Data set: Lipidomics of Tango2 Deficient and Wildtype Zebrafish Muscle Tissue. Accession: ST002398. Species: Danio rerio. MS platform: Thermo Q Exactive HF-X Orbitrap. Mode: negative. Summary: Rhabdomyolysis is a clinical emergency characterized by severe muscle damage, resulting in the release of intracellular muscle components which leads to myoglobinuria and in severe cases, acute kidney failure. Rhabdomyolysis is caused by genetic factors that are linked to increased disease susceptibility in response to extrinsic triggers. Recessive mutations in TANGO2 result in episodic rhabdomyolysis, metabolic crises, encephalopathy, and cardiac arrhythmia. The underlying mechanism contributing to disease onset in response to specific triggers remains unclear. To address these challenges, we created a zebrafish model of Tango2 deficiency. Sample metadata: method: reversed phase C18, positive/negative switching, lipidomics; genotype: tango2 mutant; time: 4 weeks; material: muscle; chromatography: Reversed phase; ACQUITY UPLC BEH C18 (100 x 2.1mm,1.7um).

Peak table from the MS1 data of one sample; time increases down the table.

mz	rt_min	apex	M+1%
452.1198	6.02	5.9e5	-
794.0744	6.02	3.3e5	-
431.0119	6.02	3.0e5	-
496.1037	6.02	2.6e5	-
407.1215	6.02	2.6e5	-
440.0952	6.07	4.0e5	-
225.7983	6.07	2.7e5	-
235.9260	6.07	2.5e5	-
344.9963	6.07	2.4e5	-
266.9866	6.07	2.2e5	-
385.0092	6.07	2.1e5	-
218.9317	6.09	7.2e5	-
411.0058	6.09	3.7e5	-
454.1166	6.09	3.2e5	-
228.9692	6.09	2.5e5	-
246.9997	6.09	2.5e5	-
466.1714	6.09	2.4e5	-
551.4697	6.09	2.3e5	-
434.0259	6.09	1.9e5	-
502.1023	6.11	4.5e5	-
332.9971	6.11	2.4e5	-
367.0343	6.13	2.5e5	-
489.3042	6.13	2.5e5	-
578.2619	6.13	2.4e5	-
248.9958	6.13	2.0e5	-
395.0114	6.13	1.9e5	-
510.1172	6.16	5.1e5	-
512.1142	6.16	3.9e5	-
420.9904	6.16	2.5e5	-
491.0488	6.16	1.8e5	-
864.5442	6.18	3.5e5	-
226.9710	6.18	2.5e5	-
680.0290	6.18	2.2e5	-
823.0750	6.21	3.6e5	-
436.0274	6.23	3.1e5	-
1666.9673	6.23	3.1e5	-
861.6245	6.23	2.4e5	-
341.0030	6.25	3.0e5	-
324.9907	6.25	1.5e5	-
863.5032	6.28	6.9e5	-
459.3273	6.28	5.5e5	-
501.0156	6.28	2.5e5	-
520.1397	6.30	5.3e5	-
769.5320	6.32	1.2e6	38
227.7954	6.32	2.2e5	-
373.0095	6.32	2.0e5	-
228.9892	6.32	1.7e5	-
365.0032	6.32	1.7e5	-
437.4000	6.35	7.1e5	32
374.2451	6.37	3.0e5	-
737.5840	6.37	2.6e5	-
235.9258	6.37	2.5e5	-
522.1373	6.37	2.2e5	-
519.0256	6.37	1.7e5	-
482.1668	6.40	1.1e6	33
409.1377	6.40	9.4e5	-
518.1433	6.40	6.0e5	-
411.1343	6.40	5.5e5	-
669.4596	6.40	3.9e5	-
539.0320	6.42	2.6e5	-
214.9934	6.42	2.3e5	-
539.7877	6.42	2.1e5	-
436.0275	6.47	2.1e5	-
255.2328	6.49	2.4e5	-
491.3205	6.51	5.7e5	-
670.2095	6.51	4.0e5	-
420.9902	6.51	2.0e5	-
381.2317	6.51	1.6e5	-
668.2120	6.54	6.2e5	-
507.3694	6.54	3.9e5	-
254.9862	6.54	1.7e5	-
218.9342	6.56	9.0e5	-
467.4112	6.56	5.9e5	-
228.9893	6.56	2.4e5	-
501.0363	6.56	1.8e5	-
427.3223	6.56	1.8e5	-
461.0031	6.58	2.8e5	-
367.0347	6.58	2.7e5	-
867.0838	6.58	2.5e5	-
264.9904	6.58	2.4e5	-
361.0091	6.58	2.2e5	-
417.0781	6.58	2.1e5	-
863.5010	6.61	5.9e5	-
263.8894	6.61	3.6e5	-
366.2198	6.61	2.9e5	-
434.0842	6.61	2.6e5	-
220.8450	6.61	2.0e5	-
493.2297	6.61	1.8e5	-
538.4128	6.63	9.6e5	34
699.2551	6.63	8.5e5	39
218.9359	6.63	6.5e5	-
703.2500	6.63	2.9e5	-
217.8653	6.63	2.3e5	-
324.9903	6.63	2.2e5	-
351.0070	6.63	1.3e5	-
862.6066	6.66	1.2e6	38
635.4124	6.66	4.5e5	-
1075.0773	6.66	3.0e5	-
434.0259	6.66	2.3e5	-
862.5490	6.66	2.0e5	-
430.0908	6.68	8.0e5	-
551.4691	6.68	4.3e5	-
539.0309	6.68	2.4e5	-
432.0879	6.70	7.8e5	-
861.6185	6.70	2.7e5	-
218.9276	6.70	2.5e5	-
321.2106	6.70	2.4e5	-
332.9969	6.70	2.4e5	-
458.1032	6.70	1.9e5	-
440.9965	6.73	2.9e5	-
610.2056	6.73	2.8e5	-
509.3314	6.77	1.2e6	26
863.5511	6.77	7.9e5	-
225.7984	6.77	3.1e5	-
794.0732	6.77	3.0e5	-
680.0278	6.77	2.3e5	-
259.8162	6.80	5.9e5	-
818.5006	6.80	3.1e5	-
203.8317	6.80	1.9e5	-
459.3271	6.80	1.5e5	-
297.8690	6.82	3.4e5	-
204.9891	6.82	2.3e5	-
219.8916	6.82	1.7e5	-
1666.9655	6.85	2.5e5	-
434.0263	6.85	2.2e5	-
299.8661	6.87	2.7e5	-
242.1761	6.92	2.2e5	-
465.2070	6.94	2.8e5	-
523.4741	6.94	2.7e5	-
813.0729	6.97	3.1e5	-
332.1129	6.97	2.5e5	-
219.8403	6.97	1.5e5	-
862.5973	6.99	1.1e6	-
1466.9736	6.99	2.1e5	-
382.1369	7.01	1.4e5	-
261.8923	7.04	5.0e5	-
794.4999	7.04	3.2e5	-
1566.9702	7.04	2.9e5	-
264.9907	7.04	2.4e5	-
303.0064	7.04	1.4e5	-
257.0027	7.04	1.4e5	-
321.8140	7.06	2.6e5	-
441.3377	7.06	2.4e5	-
220.8451	7.06	2.1e5	-
385.0091	7.06	2.0e5	-
218.9272	7.09	4.2e5	-
861.6028	7.09	2.8e5	-
612.0395	7.09	1.9e5	-
228.9692	7.13	2.5e5	-
863.6055	7.16	4.3e5	-
1865.9503	7.16	2.0e5	-
319.8171	7.18	2.7e5	-
861.0554	7.18	2.3e5	-
300.9913	7.18	1.7e5	-
844.5175	7.21	4.9e5	-
481.0098	7.21	3.5e5	-
539.7885	7.21	2.5e5	-
420.9908	7.21	2.4e5	-
436.0279	7.21	2.4e5	-
218.9363	7.23	6.2e5	-
356.9981	7.23	1.6e5	-
853.4899	7.28	5.7e5	-
862.5288	7.28	3.6e5	-
725.6445	7.28	3.4e5	-
471.0248	7.28	3.2e5	-
216.9887	7.28	2.6e5	-
680.0289	7.28	1.8e5	-
628.2722	7.30	9.1e5	-
626.2757	7.30	8.6e5	-
834.5539	7.30	5.4e5	51
523.4744	7.30	4.9e5	-
746.6162	7.30	3.9e5	-
423.3855	7.30	3.2e5	-
395.0124	7.30	2.6e5	-
467.0149	7.30	2.1e5	-
332.9971	7.30	2.0e5	-
358.9944	7.30	1.7e5	-
218.9316	7.32	1.1e6	-
821.5933	7.32	5.4e5	69
409.1378	7.32	5.3e5	-
826.5637	7.32	4.5e5	-
506.1152	7.32	4.4e5	-
800.5480	7.32	3.5e5	-
201.8347	7.32	3.4e5	-
294.1832	7.32	3.2e5	-
297.1534	7.32	3.0e5	-
339.2008	7.34	8.1e5	-
454.1359	7.34	7.3e5	-
797.5645	7.34	6.9e5	39
456.1330	7.34	6.5e5	-
539.4701	7.34	3.7e5	43
411.1353	7.34	3.7e5	-
297.2440	7.34	2.6e5	-
481.4273	7.34	2.2e5	-
323.0130	7.34	2.1e5	-
297.0153	7.34	1.5e5	-
219.8920	7.37	1.1e6	-
402.1645	7.37	1.0e6	37
492.1105	7.37	1.0e6	29
521.4590	7.37	9.2e5	37
661.4417	7.37	8.8e5	43
735.5852	7.37	8.8e5	58
860.5696	7.37	8.5e5	-
353.2012	7.37	8.5e5	-
207.8366	7.37	5.7e5	-
468.1877	7.37	5.5e5	-
474.1933	7.37	5.4e5	-
579.5019	7.37	4.6e5	-
397.2272	7.37	4.5e5	-
470.1995	7.37	4.3e5	-
381.2323	7.37	4.2e5	-
441.2534	7.37	3.7e5	-
565.4857	7.37	3.0e5	-
467.4479	7.37	2.8e5	-
465.3422	7.37	2.7e5	-
590.4480	7.37	2.6e5	-
309.1750	7.39	1.1e6	-
423.1570	7.39	1.1e6	-
221.8890	7.39	1.1e6	-
428.1564	7.39	1.0e6	-
311.1697	7.39	9.9e5	21
461.1458	7.39	7.9e5	-
425.1553	7.39	7.2e5	-
458.1461	7.39	5.6e5	-
504.1186	7.39	5.5e5	-
455.1466	7.39	4.9e5	-
479.3572	7.39	4.7e5	-
537.4901	7.39	4.4e5	52
637.5436	7.39	4.1e5	-
321.2109	7.39	4.0e5	-
301.6885	7.39	3.8e5	-
553.4857	7.39	3.7e5	-
223.8861	7.39	3.6e5	-
382.1824	7.39	2.9e5	-
428.1375	7.39	2.6e5	-
697.4945	7.39	2.4e5	-
878.0815	7.39	2.4e5	-
457.1447	7.39	1.5e5	-
765.4749	7.41	1.1e6	38
605.4082	7.41	7.6e5	46
337.2060	7.41	5.9e5	-
762.6033	7.41	5.4e5	76
472.1196	7.41	5.0e5	-
863.6136	7.41	4.4e5	-
593.5180	7.41	4.3e5	-
715.6152	7.41	3.8e5	-
712.4614	7.41	3.3e5	-
717.4532	7.41	3.1e5	-
393.2413	7.41	2.5e5	-
437.4012	7.41	2.4e5	-
539.0326	7.41	2.2e5	-
340.2036	7.41	2.0e5	-
201.8020	7.44	9.7e5	-
218.9349	7.44	7.0e5	-
620.3092	7.44	6.0e5	36
215.8694	7.44	5.8e5	-
496.1039	7.44	4.5e5	-
470.1228	7.44	4.2e5	-
405.0160	7.44	2.6e5	-
495.1096	7.44	2.5e5	-
1466.9809	7.44	2.5e5	-
381.3386	7.44	2.0e5	-
521.0221	7.46	3.0e5	-
381.0161	7.46	2.2e5	-
481.2032	7.48	2.9e5	-
204.9893	7.48	1.9e5	-
1666.9646	7.51	2.4e5	-
459.3280	7.53	6.1e5	-
862.5408	7.53	3.0e5	-
217.8655	7.53	1.6e5	-
321.8142	7.55	2.8e5	-
539.7881	7.55	2.6e5	-
358.9940	7.55	1.7e5	-
863.5477	7.58	9.9e5	38
416.0750	7.58	2.7e5	-
323.0126	7.58	1.8e5	-
361.0094	7.58	1.7e5	-
810.5122	7.60	8.2e5	-
451.0184	7.60	3.0e5	-
680.0283	7.60	2.2e5	-
218.9385	7.62	3.9e5	-
823.0761	7.62	3.7e5	-
479.4480	7.65	8.2e5	32
227.7955	7.65	2.1e5	-
567.5012	7.65	2.0e5	-
418.0721	7.65	2.0e5	-
732.4647	7.67	1.0e6	50
1075.0774	7.67	2.4e5	-
409.3122	7.72	8.1e5	32
299.8661	7.72	3.0e5	-
796.0855	7.72	2.3e5	-
297.2437	7.72	2.1e5	-
669.4591	7.72	1.8e5	-
353.0033	7.72	1.4e5	-
407.2957	7.74	3.2e5	-
817.5030	7.74	2.5e5	-
432.1237	7.76	3.5e5	-
385.0097	7.76	1.9e5	-
1566.9673	7.79	3.0e5	-
491.0493	7.79	2.7e5	-
813.0726	7.79	1.9e5	-
863.6240	7.81	3.1e5	-
836.5017	7.81	2.9e5	-
319.8174	7.81	2.6e5	-
549.4895	7.81	2.3e5	-
321.2108	7.81	2.2e5	-
228.9893	7.81	2.2e5	-
249.9782	7.81	1.9e5	-
782.4782	7.84	1.1e6	68
218.9294	7.84	7.6e5	-
261.8925	7.84	4.0e5	-
1466.9764	7.84	2.8e5	-
509.4584	7.86	6.0e5	39
204.9402	7.86	2.5e5	-
842.5574	7.86	2.4e5	-
746.6152	7.88	2.3e5	-
594.5195	7.88	1.9e5	-
838.0863	7.91	3.6e5	-
474.2867	7.91	3.3e5	-
401.0214	7.91	2.0e5	-
218.9875	7.91	1.8e5	-
235.9260	7.91	1.6e5	-
344.9965	7.93	2.1e5	-
383.0138	7.93	1.5e5	-
796.5169	7.95	1.2e6	-
862.6355	7.95	7.7e5	-
737.4977	7.95	4.6e5	-
483.4421	7.95	3.1e5	-
324.9905	7.95	2.3e5	-
240.9893	7.95	1.7e5	-
812.5022	7.97	7.1e5	-
839.5232	7.97	5.3e5	56
814.5029	7.97	2.7e5	-
891.5245	7.97	2.3e5	-
855.5055	8.00	8.1e5	58
736.4938	8.00	5.5e5	-
886.5176	8.00	5.4e5	-
736.5869	8.00	3.1e5	-
332.1132	8.00	2.9e5	-
373.0101	8.00	2.6e5	-
719.4682	8.02	4.7e5	-
228.9693	8.02	2.3e5	-
297.0154	8.02	1.7e5	-
301.6736	8.04	3.7e5	-
701.5870	8.04	1.9e5	-
296.9969	8.04	1.9e5	-
291.0063	8.04	1.9e5	-
796.0860	8.07	2.7e5	-
539.0317	8.07	2.4e5	-
283.2645	8.07	1.9e5	-
493.4636	8.09	2.5e5	-
826.5627	8.09	2.5e5	-
332.9971	8.09	2.2e5	-
322.9935	8.09	2.2e5	-
319.8170	8.09	1.6e5	-
566.4441	8.11	8.8e5	-
729.2842	8.11	5.6e5	-
361.0093	8.13	2.3e5	-
437.0221	8.13	1.6e5	-
397.2268	8.16	2.5e5	-
862.5283	8.18	7.7e5	-
767.4880	8.18	7.1e5	-
861.0549	8.18	3.1e5	-
523.4743	8.18	3.0e5	-
323.0126	8.18	2.4e5	-
862.5865	8.20	1.3e6	48
862.5210	8.20	1.0e6	-
940.5362	8.20	4.9e5	53
866.4536	8.20	3.7e5	-
440.9969	8.20	2.6e5	-
890.5410	8.20	2.6e5	-
508.4823	8.20	2.0e5	-
417.0160	8.20	1.9e5	-
408.9922	8.20	1.6e5	-
446.3776	8.22	1.0e6	44
387.0248	8.22	3.1e5	-
405.0156	8.22	2.7e5	-
436.0280	8.22	2.4e5	-
254.9865	8.22	2.2e5	-
920.1660	8.22	2.0e5	-
252.9900	8.22	2.0e5	-
905.5217	8.25	1.2e6	52
876.4833	8.25	5.2e5	-
299.9191	8.25	2.8e5	-
385.0095	8.25	2.7e5	-
610.2062	8.25	2.5e5	-
297.8692	8.25	2.3e5	-
856.5121	8.27	5.6e5	-
828.5791	8.27	5.4e5	-
901.4864	8.27	4.4e5	-
852.5442	8.27	3.4e5	-
1566.9690	8.27	3.0e5	-
320.9966	8.27	2.9e5	-
395.0113	8.27	2.4e5	-
724.4931	8.27	1.9e5	-
796.5176	8.29	1.3e6	75
628.4637	8.29	1.1e6	51
365.0029	8.29	2.1e5	-
250.9940	8.29	1.9e5	-
451.0018	8.29	1.5e5	-
